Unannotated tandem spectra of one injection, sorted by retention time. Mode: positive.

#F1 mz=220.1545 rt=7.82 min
70.0662, 1; 83.8645, 1; 114.0920, 3; 177.8275, 1; 182.8270, 1; 205.1601, 8; 212.8691, 1; 220.1554, 100

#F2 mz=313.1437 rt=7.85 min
91.0551, 100; 92.0584, 6; 149.0239, 53; 150.0274, 3; 205.0867, 4; 272.9706, 11

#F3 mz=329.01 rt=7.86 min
98.9850, 100; 104.9928, 6; 116.9953, 3; 174.9929, 39; 176.0668, 6; 176.9896, 20; 247.0047, 6; 251.0014, 7; 252.9977, 14

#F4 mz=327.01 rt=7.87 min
98.9850, 100; 174.9929, 73; 251.0011, 27; 286.0382, 6; 327.0081, 5

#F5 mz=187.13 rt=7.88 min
83.0864, 10; 88.0225, 70; 104.9931, 91; 142.0690, 5; 187.1270, 100

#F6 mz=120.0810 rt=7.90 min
91.0551, 2; 93.0709, 5; 102.0923, 2; 103.0550, 18; 120.0814, 100

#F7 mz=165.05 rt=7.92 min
101.0090, 2; 119.0196, 10; 120.0814, 100; 124.0248, 3; 131.0496, 4; 137.0300, 3; 142.0354, 31; 143.0366, 3; 160.0461, 5

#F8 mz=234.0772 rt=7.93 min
88.0223, 2; 101.0606, 4; 107.9672, 1; 112.0741, 16; 144.9935, 62; 145.9973, 2; 173.0819, 7; 210.9003, 2; 217.1077, 22; 234.0779, 100

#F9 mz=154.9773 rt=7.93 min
58.0662, 4; 59.0742, 2; 69.9620, 5; 95.0612, 62; 131.9619, 60; 149.9725, 100; 154.9779, 7

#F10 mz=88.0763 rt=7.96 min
70.0411, 1; 70.0662, 24; 71.0695, 1; 72.0454, 8; 72.0818, 18; 88.0766, 100

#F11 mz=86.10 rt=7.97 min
53.0033, 10; 56.0505, 3; 57.0585, 15; 58.0663, 8; 69.0709, 70; 70.0409, 8; 70.0660, 2; 70.0741, 3; 86.0974, 100

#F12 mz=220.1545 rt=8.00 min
68.9947, 1; 70.0661, 1; 114.0921, 3; 120.0755, 1; 149.9245, 1; 164.8961, 1; 203.1435, 1; 205.1597, 9; 220.1552, 100

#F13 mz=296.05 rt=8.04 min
59.0503, 4; 66.8919, 3; 88.0767, 21; 184.0201, 100; 237.2416, 5; 240.0825, 61; 250.9884, 21; 269.0346, 4

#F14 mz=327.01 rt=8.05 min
98.9849, 100; 174.9928, 54; 251.0007, 20; 327.0082, 3

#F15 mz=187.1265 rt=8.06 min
83.0865, 11; 88.0224, 83; 104.9930, 29; 105.0490, 4; 142.0690, 4; 187.1269, 100

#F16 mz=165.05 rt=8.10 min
101.0091, 2; 119.0196, 16; 120.0814, 100; 124.0249, 4; 131.0497, 3; 137.0300, 5; 142.0355, 50; 143.0368, 5; 149.0606, 2; 160.0460, 10

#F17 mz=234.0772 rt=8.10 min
88.0224, 2; 101.0606, 2; 112.0740, 17; 144.9935, 63; 155.0705, 2; 173.0817, 3; 179.1066, 1; 210.8994, 5; 217.1078, 28; 234.0778, 100

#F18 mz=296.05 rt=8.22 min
59.0097, 3; 60.0908, 3; 80.0382, 3; 88.0766, 19; 120.1094, 4; 184.0197, 100; 203.2260, 4; 240.0822, 52; 250.9880, 17; 269.0348, 15

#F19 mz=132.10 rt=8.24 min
69.0709, 7; 72.0818, 4; 86.0974, 100; 87.1006, 15; 88.1068, 14; 114.0920, 3; 132.0962, 4; 132.1037, 2

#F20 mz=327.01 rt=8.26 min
98.9850, 100; 174.9928, 53; 251.0012, 17; 327.0100, 4

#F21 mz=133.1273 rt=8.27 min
72.0818, 8; 86.0934, 4; 86.0982, 19; 87.1005, 78; 88.1068, 100; 89.1100, 4; 90.0922, 3; 105.1332, 5; 115.1176, 2; 133.1279, 88

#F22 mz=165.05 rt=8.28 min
101.0089, 4; 119.0196, 24; 120.0814, 100; 124.0249, 6; 131.0495, 4; 137.0300, 7; 142.0354, 79; 143.0365, 9; 149.0603, 2; 160.0460, 17

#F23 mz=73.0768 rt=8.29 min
56.0506, 100; 73.0770, 60

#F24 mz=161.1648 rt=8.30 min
72.0818, 100; 73.0851, 3; 116.1076, 61; 117.1111, 2; 161.1654, 48

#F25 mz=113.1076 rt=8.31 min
69.0709, 1; 79.0552, 1; 84.0816, 1; 95.0612, 22; 96.0643, 3; 96.0816, 1; 113.1080, 100

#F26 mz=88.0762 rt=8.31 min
68.0506, 1; 70.0662, 22; 72.0454, 7; 72.0818, 18; 88.0766, 100

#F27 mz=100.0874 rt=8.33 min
55.0553, 3; 59.0615, 56; 71.0614, 100; 72.0647, 3; 83.0865, 7; 100.0877, 20

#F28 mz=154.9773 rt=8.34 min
69.9621, 5; 95.0612, 40; 131.9619, 56; 149.9725, 100; 154.9779, 8

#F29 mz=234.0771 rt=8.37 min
88.0223, 5; 112.0740, 16; 144.9935, 69; 173.0815, 4; 179.1070, 2; 217.1077, 22; 234.0776, 100

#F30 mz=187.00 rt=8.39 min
83.0865, 7; 88.0224, 68; 104.9930, 100; 105.0486, 3; 142.0689, 4

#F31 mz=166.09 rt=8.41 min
119.0195, 22; 120.0204, 6; 120.0814, 100; 121.0849, 6; 137.0300, 6; 142.0354, 56; 143.0365, 23; 144.0328, 18; 160.0461, 11; 166.0868, 8

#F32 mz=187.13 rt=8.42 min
83.0864, 7; 88.0224, 64; 104.9930, 100; 105.0486, 3; 187.1268, 86

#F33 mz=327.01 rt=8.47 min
98.9849, 100; 174.9927, 62; 251.0009, 26

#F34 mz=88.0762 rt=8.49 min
70.0661, 23; 72.0454, 6; 72.0818, 20; 88.0766, 100

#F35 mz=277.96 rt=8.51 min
57.0709, 5; 104.9930, 100; 107.9675, 5; 149.0238, 34; 157.0502, 15

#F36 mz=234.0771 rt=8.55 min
88.0225, 6; 112.0739, 17; 144.9936, 78; 163.0046, 2; 173.0815, 10; 179.1073, 3; 217.1076, 27; 218.1106, 2; 234.0777, 100

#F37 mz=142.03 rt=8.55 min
71.0615, 11; 85.0769, 67; 98.0721, 32; 101.0091, 11; 101.9506, 12; 112.0877, 100; 116.9866, 13; 119.0196, 76; 137.0299, 24; 137.9716, 11

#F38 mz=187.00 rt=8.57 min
83.0866, 8; 88.0224, 76; 104.9930, 100; 105.0486, 4; 142.0689, 4

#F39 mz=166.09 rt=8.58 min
119.0195, 37; 120.0204, 10; 120.0814, 84; 121.0169, 7; 124.0248, 8; 137.0299, 10; 142.0354, 100; 143.0367, 39; 144.0327, 28; 160.0460, 19

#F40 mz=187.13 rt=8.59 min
83.0864, 8; 88.0224, 71; 104.9930, 99; 142.0689, 5; 187.1269, 100

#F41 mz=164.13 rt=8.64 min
101.0089, 5; 119.0195, 29; 119.9793, 3; 124.0248, 8; 137.0299, 8; 142.0354, 100; 160.0460, 18; 164.1286, 24

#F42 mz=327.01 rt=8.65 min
98.9850, 100; 174.9928, 71; 251.0010, 30; 327.0098, 4

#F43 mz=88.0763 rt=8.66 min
70.0661, 22; 72.0454, 6; 72.0818, 17; 88.0766, 100

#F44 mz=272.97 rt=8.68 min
107.9673, 8; 123.0884, 5; 230.2790, 5; 272.9705, 100

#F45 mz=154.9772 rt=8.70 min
69.9620, 6; 95.0612, 17; 110.9882, 2; 113.9514, 3; 131.9619, 65; 149.9724, 100; 154.9778, 9

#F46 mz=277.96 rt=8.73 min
57.0710, 4; 104.9931, 100; 149.0239, 34; 157.0503, 15

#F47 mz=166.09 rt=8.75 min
119.0195, 35; 120.0204, 10; 120.0814, 51; 121.0170, 8; 137.0300, 11; 142.0354, 100; 143.0366, 38; 144.0326, 24; 160.0460, 20; 161.0470, 8

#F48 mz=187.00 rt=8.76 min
83.0864, 10; 88.0224, 73; 104.9931, 100; 142.0692, 4

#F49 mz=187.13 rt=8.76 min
83.0865, 9; 88.0224, 70; 104.9930, 100; 142.0691, 4; 187.1269, 97

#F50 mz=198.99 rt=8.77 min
74.0974, 48; 98.9761, 17; 100.0764, 15; 116.9728, 15; 116.9864, 20; 131.9960, 13; 134.9967, 18; 157.9752, 33; 158.0132, 6; 175.9858, 100

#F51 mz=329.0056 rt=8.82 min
98.9850, 100; 104.9930, 19; 174.9928, 39; 176.9897, 20; 247.0046, 18; 251.0005, 7; 252.9982, 15; 329.0061, 5

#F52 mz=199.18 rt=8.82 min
74.0974, 49; 98.9762, 32; 100.0765, 15; 116.9730, 15; 116.9865, 35; 131.9960, 15; 134.9969, 29; 157.9751, 32; 175.9857, 100; 199.1812, 45

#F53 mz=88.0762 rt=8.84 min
70.0661, 23; 71.0696, 1; 72.0454, 7; 72.0818, 25; 88.0766, 100

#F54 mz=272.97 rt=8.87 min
63.0805, 4; 67.0303, 4; 186.8907, 4; 199.1323, 4; 272.9704, 100

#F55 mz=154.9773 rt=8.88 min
69.9620, 6; 95.0612, 13; 113.9511, 2; 131.9619, 62; 149.9725, 100; 154.9778, 6

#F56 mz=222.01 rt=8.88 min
98.9761, 74; 116.9866, 79; 134.9970, 59; 140.0024, 56; 149.0240, 4; 153.0076, 6; 158.0130, 100; 176.0237, 12; 180.9791, 29; 198.9893, 23

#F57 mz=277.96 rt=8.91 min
57.0710, 3; 104.9931, 100; 149.0238, 25; 157.0502, 12; 203.0921, 3

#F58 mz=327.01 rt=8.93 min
98.9850, 100; 174.9927, 68; 251.0006, 28; 327.0097, 4

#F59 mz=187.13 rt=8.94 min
83.0864, 7; 88.0224, 68; 104.9930, 80; 105.0489, 3; 105.9962, 2; 130.9389, 2; 142.0690, 4; 187.1269, 100

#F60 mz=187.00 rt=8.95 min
83.0864, 12; 88.0224, 86; 104.9930, 100; 105.0488, 5; 105.9967, 2; 142.0690, 5

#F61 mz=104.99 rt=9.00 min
58.0662, 36; 59.0803, 5; 70.0661, 72; 86.0611, 11; 88.0766, 100

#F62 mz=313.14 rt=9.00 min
91.0551, 100; 92.0585, 4; 98.9765, 4; 149.0240, 62; 150.0273, 3; 205.0870, 4; 271.9417, 6; 272.9711, 9; 289.9516, 35; 307.9620, 16

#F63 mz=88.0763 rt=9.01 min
70.0662, 23; 72.0454, 8; 72.0818, 31; 88.0766, 100

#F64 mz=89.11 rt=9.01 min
70.0662, 13; 72.0454, 19; 72.0818, 100; 73.0849, 3

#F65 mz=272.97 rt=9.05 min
67.9390, 4; 73.0254, 4; 116.9868, 5; 272.9705, 100

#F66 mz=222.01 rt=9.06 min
98.9762, 63; 116.9866, 77; 134.9970, 56; 140.0024, 54; 149.0238, 5; 153.0075, 8; 158.0131, 100; 176.0237, 12; 180.9790, 27; 198.9897, 23

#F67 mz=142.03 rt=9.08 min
58.0662, 12; 71.0614, 12; 85.0770, 52; 98.0722, 31; 112.0877, 100; 117.9897, 14; 119.0196, 83; 119.9611, 13; 137.0301, 24; 137.9715, 12

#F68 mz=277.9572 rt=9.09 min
57.0709, 4; 104.9931, 100; 149.0239, 33; 157.0502, 12

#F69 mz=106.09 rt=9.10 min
58.0663, 12; 70.0662, 63; 88.0766, 88; 89.0798, 3; 89.0845, 2; 106.0871, 100

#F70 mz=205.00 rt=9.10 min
57.0710, 5; 78.9531, 4; 119.9793, 22; 122.9428, 4; 142.0355, 47; 149.0240, 47; 158.9637, 4; 160.0464, 7; 163.9690, 100; 181.9796, 51

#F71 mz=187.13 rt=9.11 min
83.0865, 11; 88.0225, 75; 104.9931, 83; 142.0690, 2; 187.1270, 100

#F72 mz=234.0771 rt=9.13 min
88.0224, 2; 112.0741, 19; 144.9935, 76; 173.0814, 2; 179.1075, 2; 193.1319, 2; 217.1079, 27; 234.0778, 100

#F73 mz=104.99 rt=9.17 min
58.0662, 13; 70.0662, 64; 86.0609, 2; 88.0766, 100

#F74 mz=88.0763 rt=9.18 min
70.0662, 26; 72.0454, 7; 72.0818, 42; 88.0766, 100

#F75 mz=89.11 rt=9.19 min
70.0661, 10; 72.0454, 13; 72.0818, 100; 73.0852, 3

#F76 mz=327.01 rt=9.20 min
98.9850, 100; 174.9929, 64; 251.0009, 26; 327.0100, 4

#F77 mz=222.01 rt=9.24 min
98.9762, 64; 116.9866, 73; 134.9971, 54; 140.0024, 54; 149.0237, 6; 153.0074, 6; 158.0131, 100; 176.0232, 11; 180.9790, 22; 198.9897, 23

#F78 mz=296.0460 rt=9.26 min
59.0502, 5; 88.0768, 19; 184.0199, 100; 232.9654, 8; 240.0823, 48; 249.9725, 5; 250.9895, 18; 269.0357, 7; 273.9733, 9; 291.9846, 27

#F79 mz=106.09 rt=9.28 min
58.0663, 27; 70.0662, 48; 88.0765, 67; 89.0846, 3; 106.0870, 100

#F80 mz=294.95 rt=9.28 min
75.0706, 2; 157.0506, 4; 184.0200, 16; 203.0907, 3; 220.9109, 3; 240.0835, 13; 250.9887, 13; 254.9027, 3; 269.0378, 6; 294.9525, 100

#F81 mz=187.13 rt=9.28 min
83.0864, 8; 88.0225, 75; 104.9931, 69; 142.0692, 3; 187.1271, 100

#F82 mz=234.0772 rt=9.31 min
88.0223, 5; 112.0741, 16; 144.9936, 68; 173.0812, 7; 210.8996, 1; 213.7974, 2; 217.1079, 26; 234.0778, 100

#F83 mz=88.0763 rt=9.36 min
70.0662, 23; 72.0454, 8; 72.0818, 40; 88.0766, 100

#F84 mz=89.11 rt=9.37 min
70.0662, 11; 72.0454, 14; 72.0818, 100; 73.0851, 3

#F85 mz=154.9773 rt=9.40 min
69.9620, 6; 95.0612, 16; 110.9882, 2; 113.9516, 2; 131.9620, 63; 149.9725, 100; 154.9779, 9

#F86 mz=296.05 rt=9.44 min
59.0505, 5; 74.0917, 5; 88.0767, 20; 184.0198, 100; 232.9667, 7; 240.0826, 63; 250.9887, 29; 269.0352, 9; 273.9739, 8; 291.9858, 9

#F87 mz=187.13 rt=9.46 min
83.0865, 6; 88.0224, 73; 104.9930, 58; 105.0489, 2; 142.0691, 4; 187.1270, 100

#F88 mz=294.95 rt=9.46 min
81.0415, 3; 102.8475, 3; 157.0505, 7; 184.0201, 19; 203.0922, 3; 211.9745, 3; 240.0820, 15; 250.9884, 14; 252.9143, 4; 294.9531, 100

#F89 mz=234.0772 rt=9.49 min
88.0225, 6; 101.0605, 3; 112.0739, 13; 144.9935, 67; 173.0814, 3; 179.1066, 2; 193.1331, 2; 210.8994, 1; 217.1076, 24; 234.0776, 100

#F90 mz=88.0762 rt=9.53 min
70.0662, 25; 72.0454, 8; 72.0818, 37; 88.0766, 100

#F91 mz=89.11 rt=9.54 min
70.0661, 12; 72.0454, 15; 72.0818, 100; 73.0851, 3

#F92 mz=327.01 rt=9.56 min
98.9850, 100; 174.9928, 53; 251.0012, 20; 327.0089, 4

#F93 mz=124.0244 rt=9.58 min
101.0091, 9; 111.0213, 8; 119.0196, 100; 120.0205, 9

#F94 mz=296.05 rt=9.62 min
59.0501, 3; 88.0766, 19; 184.0198, 100; 232.9656, 7; 238.1407, 4; 240.0823, 53; 249.7860, 4; 250.9883, 17; 269.0346, 9; 291.9836, 17

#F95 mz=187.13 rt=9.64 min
83.0863, 10; 88.0224, 78; 104.9930, 53; 105.0485, 2; 142.0695, 6; 187.1269, 100

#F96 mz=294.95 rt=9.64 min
88.0769, 3; 157.0507, 6; 173.9411, 2; 184.0202, 14; 203.0917, 3; 240.0818, 13; 250.9896, 5; 294.9527, 100

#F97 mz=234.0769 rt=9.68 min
88.0224, 3; 101.0604, 2; 112.0742, 16; 144.9934, 71; 173.0816, 7; 179.1087, 2; 212.8723, 2; 216.0885, 2; 217.1080, 23; 234.0778, 100

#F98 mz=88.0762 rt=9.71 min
70.0661, 23; 72.0454, 8; 72.0818, 35; 88.0766, 100

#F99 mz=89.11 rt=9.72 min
70.0662, 13; 72.0454, 18; 72.0818, 100; 73.0850, 3

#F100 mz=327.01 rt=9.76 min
98.9850, 100; 174.9928, 73; 251.0009, 32; 327.0088, 5

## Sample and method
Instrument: Q Exactive
Preparation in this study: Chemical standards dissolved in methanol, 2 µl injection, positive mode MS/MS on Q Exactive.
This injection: material: chemical standards of root exudate compounds; extract: methanol; method: positive mode MS/MS, Q Exactive, 2 µl injection; run type: standard
Project: Library of exudate compounds
Accession: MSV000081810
